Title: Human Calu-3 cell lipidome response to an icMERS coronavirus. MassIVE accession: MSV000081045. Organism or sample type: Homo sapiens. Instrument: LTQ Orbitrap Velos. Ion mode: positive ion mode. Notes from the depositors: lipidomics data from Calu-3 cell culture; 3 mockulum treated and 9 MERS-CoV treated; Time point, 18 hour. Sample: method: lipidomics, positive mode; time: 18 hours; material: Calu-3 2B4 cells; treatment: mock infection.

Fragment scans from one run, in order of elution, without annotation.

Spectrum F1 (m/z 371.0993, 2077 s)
ions <- data.frame(peak_mz = c(355.069, 353.281, 352.364, 334.245, 328.969, 311.222, 294.990, 268.238, 259.098, 241.129, 203.156, 194.975, 146.967, 128.871),
  relInt = c(100, 58, 65, 15, 82, 18, 10, 8, 61, 27, 12, 22, 20, 17))

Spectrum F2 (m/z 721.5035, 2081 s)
ions <- data.frame(peak_mz = c(683.733, 632.798, 525.855, 483.451, 261.036, 218.079, 185.076, 184.073, 128.952),
  relInt = c(4, 4, 3, 3, 4, 4, 12, 100, 7))

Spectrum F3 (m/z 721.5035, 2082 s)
ions <- data.frame(peak_mz = c(705.861, 704.552, 703.579, 676.957, 663.624, 661.457, 648.398, 637.043, 635.774, 606.589, 597.535, 521.462, 465.381, 184.052),
  relInt = c(23, 44, 100, 23, 32, 30, 22, 29, 29, 20, 23, 18, 22, 80))

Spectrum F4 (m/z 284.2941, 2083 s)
ions <- data.frame(peak_mz = c(267.216, 266.174, 249.196, 248.167, 247.190, 157.144),
  relInt = c(100, 27, 50, 8, 5, 4))

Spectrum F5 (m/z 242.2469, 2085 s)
ions <- data.frame(peak_mz = c(225.133, 224.142, 206.256, 201.117, 200.117, 187.052, 184.075, 183.149, 182.119, 179.186, 168.152, 145.104, 128.141, 102.113),
  relInt = c(100, 87, 9, 22, 43, 12, 13, 23, 54, 9, 21, 11, 33, 12))

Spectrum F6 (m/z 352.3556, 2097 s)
ions <- data.frame(peak_mz = c(334.326, 296.369, 282.294, 268.285, 265.272, 254.266, 247.224, 240.230, 226.177, 212.148, 198.247, 184.092, 170.130, 88.078),
  relInt = c(67, 27, 41, 24, 20, 32, 39, 18, 27, 31, 24, 28, 27, 100))

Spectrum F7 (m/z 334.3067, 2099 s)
ions <- data.frame(peak_mz = c(317.273, 316.357, 274.238, 273.047, 262.268, 219.007, 215.228, 210.143, 209.201, 207.184, 196.212, 164.147, 151.081, 95.030),
  relInt = c(16, 100, 20, 7, 10, 10, 10, 10, 29, 8, 6, 9, 7, 6))

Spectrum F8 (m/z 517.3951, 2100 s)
ions <- data.frame(peak_mz = c(499.380, 487.408, 461.357, 431.337, 430.379, 390.293, 388.246, 364.268, 363.306, 362.255),
  relInt = c(6, 39, 22, 100, 3, 6, 3, 21, 7, 7))

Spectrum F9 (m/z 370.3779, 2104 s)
ions <- data.frame(peak_mz = c(353.043, 352.357, 329.007, 310.996, 268.949, 195.036, 116.968),
  relInt = c(5, 28, 8, 7, 5, 100, 11))

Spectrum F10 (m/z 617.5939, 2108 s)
ions <- data.frame(peak_mz = c(600.636, 599.603, 559.552, 532.114, 506.507, 505.522, 320.293),
  relInt = c(5, 11, 5, 3, 4, 14, 100))

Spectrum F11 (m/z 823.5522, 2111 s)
ions <- data.frame(peak_mz = c(807.051, 805.789, 804.631, 779.797, 764.723, 762.177, 738.969, 736.587, 725.544, 639.012, 630.067, 624.538, 409.784, 183.989),
  relInt = c(24, 100, 19, 21, 45, 23, 62, 19, 71, 23, 18, 27, 20, 17))

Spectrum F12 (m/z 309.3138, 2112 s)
ions <- data.frame(peak_mz = c(291.233, 273.298, 267.152, 249.230, 233.223, 207.190, 165.117, 137.085, 123.110, 111.152, 109.120, 97.086, 95.030, 81.061),
  relInt = c(100, 9, 12, 13, 7, 8, 9, 9, 17, 12, 16, 16, 29, 17))

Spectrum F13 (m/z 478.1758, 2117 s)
ions <- data.frame(peak_mz = c(461.408, 460.462, 459.423, 442.479, 420.325, 419.322, 418.460, 404.924, 393.020, 371.135, 365.282, 350.267, 320.343, 297.076),
  relInt = c(22, 69, 59, 8, 9, 7, 13, 9, 14, 100, 13, 10, 17, 9))

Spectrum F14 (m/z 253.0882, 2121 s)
ions <- data.frame(peak_mz = c(236.244, 235.123, 217.182, 210.972, 207.178, 197.210, 196.208, 194.968, 192.990, 174.935, 169.097, 151.008, 138.165, 59.061),
  relInt = c(17, 100, 20, 77, 11, 12, 27, 42, 38, 8, 8, 10, 17, 15))

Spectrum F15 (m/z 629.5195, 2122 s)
ions <- data.frame(peak_mz = c(629.522, 614.499, 557.476, 544.464, 543.461, 518.399, 517.397, 487.399, 476.401, 475.398, 461.334, 432.339, 431.336, 363.274),
  relInt = c(100, 2, 2, 6, 6, 26, 35, 2, 5, 9, 3, 11, 21, 2))

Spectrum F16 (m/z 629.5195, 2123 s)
ions <- data.frame(peak_mz = c(544.573, 543.574, 518.442, 517.547, 488.517, 487.522, 476.525, 475.533, 461.452, 432.444, 431.415, 364.370),
  relInt = c(9, 14, 55, 100, 4, 8, 4, 7, 5, 11, 24, 4))

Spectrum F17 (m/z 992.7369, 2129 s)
ions <- data.frame(peak_mz = c(921.747, 663.548, 645.522, 627.489, 553.466, 535.366, 533.390, 517.335, 515.399, 369.312, 351.240, 333.243, 295.154, 277.140),
  relInt = c(15, 23, 100, 74, 15, 38, 27, 22, 25, 15, 38, 21, 61, 64))

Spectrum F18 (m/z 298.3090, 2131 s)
ions <- data.frame(peak_mz = c(298.305, 282.117, 281.195, 280.214, 263.257, 256.290, 242.212, 239.211, 228.218, 214.214, 186.229, 172.201, 85.086, 71.092),
  relInt = c(100, 3, 11, 15, 5, 2, 3, 2, 3, 4, 3, 2, 2, 2))

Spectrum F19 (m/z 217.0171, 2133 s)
ions <- data.frame(peak_mz = c(200.123, 199.042, 175.979, 175.061, 173.109, 157.035, 156.021, 155.025, 135.116, 121.016, 115.036, 114.106, 111.016, 95.097),
  relInt = c(9, 80, 16, 19, 51, 100, 7, 51, 9, 6, 16, 6, 7, 5))

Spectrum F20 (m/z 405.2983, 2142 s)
ions <- data.frame(peak_mz = c(388.305, 387.230, 361.315, 289.090, 275.147, 265.081, 261.041, 247.039, 148.946, 141.028, 126.991, 113.105, 99.027, 85.080),
  relInt = c(32, 100, 27, 85, 73, 22, 70, 96, 61, 46, 60, 40, 41, 27))

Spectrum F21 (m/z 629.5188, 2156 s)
ions <- data.frame(peak_mz = c(629.521, 614.497, 557.477, 543.461, 517.396, 487.398, 475.398, 461.333, 452.975, 431.336, 363.274),
  relInt = c(100, 2, 1, 8, 34, 2, 8, 3, 2, 18, 2))

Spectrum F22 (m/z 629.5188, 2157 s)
ions <- data.frame(peak_mz = c(543.454, 518.545, 517.439, 487.463, 476.508, 475.396, 461.351, 431.378, 364.278),
  relInt = c(17, 12, 100, 8, 3, 8, 5, 24, 4))

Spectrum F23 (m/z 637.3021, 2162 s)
ions <- data.frame(peak_mz = c(637.302, 581.242, 525.179, 469.117, 393.086, 337.023, 239.046, 147.116),
  relInt = c(6, 100, 56, 8, 31, 18, 4, 4))

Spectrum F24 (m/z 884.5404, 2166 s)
ions <- data.frame(peak_mz = c(866.608, 853.949, 845.668, 841.229, 825.471, 823.384, 799.480, 798.667, 797.537, 782.533, 761.489, 699.767, 685.687, 624.708),
  relInt = c(47, 11, 10, 11, 34, 10, 17, 37, 100, 11, 10, 10, 15, 20))

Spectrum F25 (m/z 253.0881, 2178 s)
ions <- data.frame(peak_mz = c(236.253, 235.151, 234.175, 217.213, 210.970, 196.143, 195.110, 193.019, 179.214, 177.045, 151.103, 138.088, 123.068, 59.008),
  relInt = c(9, 100, 5, 11, 39, 18, 47, 29, 6, 8, 5, 9, 5, 22))

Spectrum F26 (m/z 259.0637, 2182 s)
ions <- data.frame(peak_mz = c(241.983, 241.129, 231.206, 218.215, 217.069, 215.160, 203.209, 202.109, 201.204, 199.111, 185.101, 173.123, 156.967, 137.109),
  relInt = c(25, 100, 8, 7, 90, 9, 20, 24, 8, 28, 12, 8, 40, 12))

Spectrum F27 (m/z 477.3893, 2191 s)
ions <- data.frame(peak_mz = c(460.430, 459.431, 458.524, 441.532, 431.488, 421.425, 420.446, 419.465, 418.329, 417.463, 393.018, 300.368, 193.125, 151.118),
  relInt = c(30, 100, 10, 5, 10, 6, 8, 11, 4, 10, 5, 4, 5, 7))

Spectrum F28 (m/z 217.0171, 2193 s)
ions <- data.frame(peak_mz = c(199.920, 199.069, 189.915, 189.132, 176.134, 173.057, 161.141, 158.086, 157.049, 155.094, 115.033, 114.036, 111.037),
  relInt = c(11, 74, 3, 8, 10, 76, 4, 16, 100, 51, 4, 3, 7))

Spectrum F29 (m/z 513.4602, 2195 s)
ions <- data.frame(peak_mz = c(490.080, 458.274, 454.972, 402.216, 363.061, 339.087, 265.828, 174.022, 154.849, 153.830, 139.038, 128.954, 112.857, 91.119),
  relInt = c(38, 62, 88, 53, 29, 32, 28, 29, 27, 28, 36, 100, 27, 28))

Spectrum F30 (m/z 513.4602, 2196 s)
ions <- data.frame(peak_mz = c(504.294, 496.474, 495.324, 477.337, 468.674, 458.298, 457.454, 455.264, 454.519, 453.178, 429.194, 428.007, 402.348, 281.013),
  relInt = c(4, 11, 38, 3, 3, 100, 5, 12, 3, 7, 7, 5, 16, 3))

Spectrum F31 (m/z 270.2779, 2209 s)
ions <- data.frame(peak_mz = c(253.157, 252.163, 235.243, 228.064, 224.200, 213.102, 212.216, 210.136, 207.062, 205.135, 184.824, 143.120, 136.064, 123.117),
  relInt = c(74, 100, 22, 7, 5, 5, 8, 17, 15, 5, 11, 5, 5, 5))

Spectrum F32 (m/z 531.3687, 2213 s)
ions <- data.frame(peak_mz = c(514.406, 513.558, 512.792, 488.421, 487.380, 475.336, 473.454, 471.178, 459.360, 457.357, 449.166, 446.047, 385.290, 383.236),
  relInt = c(29, 100, 30, 34, 37, 15, 16, 23, 29, 24, 15, 17, 13, 15))

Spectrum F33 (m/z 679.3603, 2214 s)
ions <- data.frame(peak_mz = c(651.159, 573.427, 554.622, 280.260, 262.252, 250.252, 184.073, 180.969, 168.070, 128.953, 114.847, 99.078),
  relInt = c(4, 4, 4, 10, 100, 11, 49, 3, 3, 8, 4, 3))

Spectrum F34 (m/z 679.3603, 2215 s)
ions <- data.frame(peak_mz = c(670.537, 662.605, 661.707, 660.793, 623.596, 621.781, 619.398, 618.516, 595.114, 575.573, 573.419, 566.548, 504.538, 184.081),
  relInt = c(23, 71, 100, 24, 19, 31, 34, 11, 13, 11, 11, 13, 17, 20))

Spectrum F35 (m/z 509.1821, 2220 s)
ions <- data.frame(peak_mz = c(453.197, 397.134, 279.166, 223.074),
  relInt = c(100, 7, 12, 18))

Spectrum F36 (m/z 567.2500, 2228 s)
ions <- data.frame(peak_mz = c(511.233, 510.280, 509.251, 455.170, 454.177, 337.190, 336.181, 335.129, 273.194, 272.177, 271.186),
  relInt = c(100, 42, 4, 4, 4, 7, 7, 5, 3, 4, 3))

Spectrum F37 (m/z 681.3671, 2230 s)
ions <- data.frame(peak_mz = c(664.617, 663.739, 662.619, 639.498, 625.492, 623.443, 622.420, 621.387, 610.620, 583.321, 535.676, 355.657, 262.293, 184.072),
  relInt = c(6, 26, 9, 6, 5, 7, 54, 100, 5, 6, 5, 7, 9, 11))

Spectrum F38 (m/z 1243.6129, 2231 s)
ions <- data.frame(peak_mz = c(623.427, 622.440, 621.393, 567.441, 566.145),
  relInt = c(65, 100, 60, 3, 4))

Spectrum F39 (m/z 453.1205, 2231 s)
ions <- data.frame(peak_mz = c(453.123, 397.060, 297.125, 279.114, 241.063, 223.052, 205.041, 175.016, 159.081, 143.086),
  relInt = c(29, 33, 5, 7, 21, 100, 5, 5, 8, 4))

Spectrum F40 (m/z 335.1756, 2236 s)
ions <- data.frame(peak_mz = c(317.293, 283.131, 281.078, 279.094, 277.135, 271.186, 243.152, 223.000, 215.091, 213.119, 205.013),
  relInt = c(4, 4, 7, 100, 11, 25, 37, 23, 7, 4, 5))

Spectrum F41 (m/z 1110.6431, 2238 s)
ions <- data.frame(peak_mz = c(1092.831, 1083.548, 1068.099, 1050.734, 1030.972, 1025.708, 968.907, 941.620, 914.027, 894.135, 886.945, 707.467, 643.518, 490.244),
  relInt = c(75, 40, 100, 43, 43, 55, 42, 63, 66, 42, 42, 40, 39, 44))

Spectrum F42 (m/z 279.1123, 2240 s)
ions <- data.frame(peak_mz = c(261.194, 225.030, 223.038, 215.097, 205.024, 197.115, 193.027, 187.103, 159.086),
  relInt = c(7, 3, 100, 30, 17, 4, 4, 5, 3))

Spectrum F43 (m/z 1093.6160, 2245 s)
ions <- data.frame(peak_mz = c(621.346, 473.346, 472.689, 417.223, 361.162, 305.057, 249.013),
  relInt = c(39, 100, 7, 33, 41, 11, 7))

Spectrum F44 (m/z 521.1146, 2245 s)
ions <- data.frame(peak_mz = c(305.122, 299.060, 281.050, 223.063, 171.959, 162.980, 149.045, 144.956),
  relInt = c(15, 39, 66, 100, 16, 15, 21, 15))

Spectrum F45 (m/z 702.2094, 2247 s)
ions <- data.frame(peak_mz = c(644.295, 510.175, 429.089, 419.341, 371.099, 359.026, 355.069, 341.017, 299.061, 285.009, 281.052, 266.998, 223.063, 184.071),
  relInt = c(63, 8, 15, 8, 9, 27, 100, 37, 17, 17, 20, 12, 22, 15))

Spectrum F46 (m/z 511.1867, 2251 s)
ions <- data.frame(peak_mz = c(455.149, 454.194, 453.239, 398.126, 280.099, 279.094, 224.009, 223.022),
  relInt = c(50, 100, 19, 5, 9, 6, 11, 13))

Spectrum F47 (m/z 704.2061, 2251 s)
ions <- data.frame(peak_mz = c(669.094, 447.148, 446.152, 445.133, 431.113, 430.159, 429.132, 373.134, 372.137, 371.090, 357.086, 355.117, 223.008, 184.106),
  relInt = c(100, 80, 25, 34, 60, 24, 24, 42, 19, 31, 18, 17, 15, 17))

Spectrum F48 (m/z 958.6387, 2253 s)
ions <- data.frame(peak_mz = c(621.310, 565.246, 509.184, 453.122, 433.154, 338.342, 335.177, 279.114, 271.205, 223.052, 215.144),
  relInt = c(98, 22, 100, 29, 8, 4, 18, 21, 19, 12, 9))

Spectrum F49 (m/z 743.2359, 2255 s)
ions <- data.frame(peak_mz = c(726.566, 725.601, 724.695, 699.534, 687.271, 685.408, 684.320, 683.297, 658.348, 645.569, 538.235, 537.162, 241.200, 183.991),
  relInt = c(8, 17, 10, 18, 10, 77, 52, 100, 9, 11, 39, 24, 7, 28))

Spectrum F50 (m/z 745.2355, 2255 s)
ions <- data.frame(peak_mz = c(727.609, 726.769, 689.239, 687.329, 686.422, 685.512, 684.752, 660.130, 647.606, 604.627, 540.077, 539.154, 504.466, 183.990),
  relInt = c(29, 13, 11, 14, 21, 58, 7, 17, 8, 12, 11, 12, 9, 100))

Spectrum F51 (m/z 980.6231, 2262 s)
ions <- data.frame(peak_mz = c(975.770, 944.644, 922.954, 920.603, 896.511, 895.573, 893.521, 853.451, 852.780, 651.542, 643.365, 639.620, 503.093, 360.266),
  relInt = c(8, 4, 7, 5, 12, 17, 7, 6, 4, 4, 100, 7, 5, 9))

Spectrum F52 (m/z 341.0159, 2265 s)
ions <- data.frame(peak_mz = c(325.030, 324.356, 323.324, 322.344, 305.319, 304.374, 284.307, 270.221, 256.275),
  relInt = c(8, 18, 100, 4, 44, 3, 7, 3, 3))

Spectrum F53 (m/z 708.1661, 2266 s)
ions <- data.frame(peak_mz = c(673.199, 621.343, 183.935),
  relInt = c(73, 93, 100))

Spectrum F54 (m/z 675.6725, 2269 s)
ions <- data.frame(peak_mz = c(646.665, 338.340, 321.315, 186.077, 185.077, 184.073, 128.953),
  relInt = c(3, 10, 4, 12, 28, 100, 4))

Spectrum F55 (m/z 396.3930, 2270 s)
ions <- data.frame(peak_mz = c(378.371, 368.386, 284.331, 241.062, 239.047, 223.051, 205.041, 195.056, 175.015, 159.080, 130.086, 128.953, 113.059, 97.101),
  relInt = c(10, 6, 16, 26, 4, 100, 7, 4, 5, 13, 7, 12, 4, 3))

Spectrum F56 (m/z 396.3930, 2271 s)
ions <- data.frame(peak_mz = c(379.253, 378.347, 364.353, 354.387, 352.209, 350.301, 340.398, 339.106, 338.159, 336.363, 311.107, 241.145, 223.019, 130.001),
  relInt = c(41, 100, 9, 8, 7, 13, 12, 8, 10, 13, 12, 17, 52, 12))

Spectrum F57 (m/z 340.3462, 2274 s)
ions <- data.frame(peak_mz = c(324.989, 323.340, 322.384, 305.320, 304.315, 303.285, 284.272),
  relInt = c(5, 100, 17, 47, 11, 4, 3))

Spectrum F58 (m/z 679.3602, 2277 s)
ions <- data.frame(peak_mz = c(662.586, 661.571, 660.875, 643.774, 634.771, 623.395, 621.365, 619.536, 594.235, 569.475, 505.543, 438.126, 366.285, 183.988),
  relInt = c(76, 100, 31, 36, 25, 22, 42, 44, 22, 15, 18, 15, 15, 19))

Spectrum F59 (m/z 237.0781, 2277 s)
ions <- data.frame(peak_mz = c(237.079, 223.064, 207.068, 195.036, 134.978, 116.968),
  relInt = c(100, 2, 1, 35, 3, 24))

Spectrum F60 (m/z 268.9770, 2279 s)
ions <- data.frame(peak_mz = c(252.297, 251.180, 233.229, 227.197, 209.190, 186.977, 177.152, 170.167, 163.175, 156.165, 149.128, 137.159, 123.108, 109.075),
  relInt = c(31, 100, 48, 4, 4, 15, 4, 5, 4, 3, 5, 4, 7, 7))
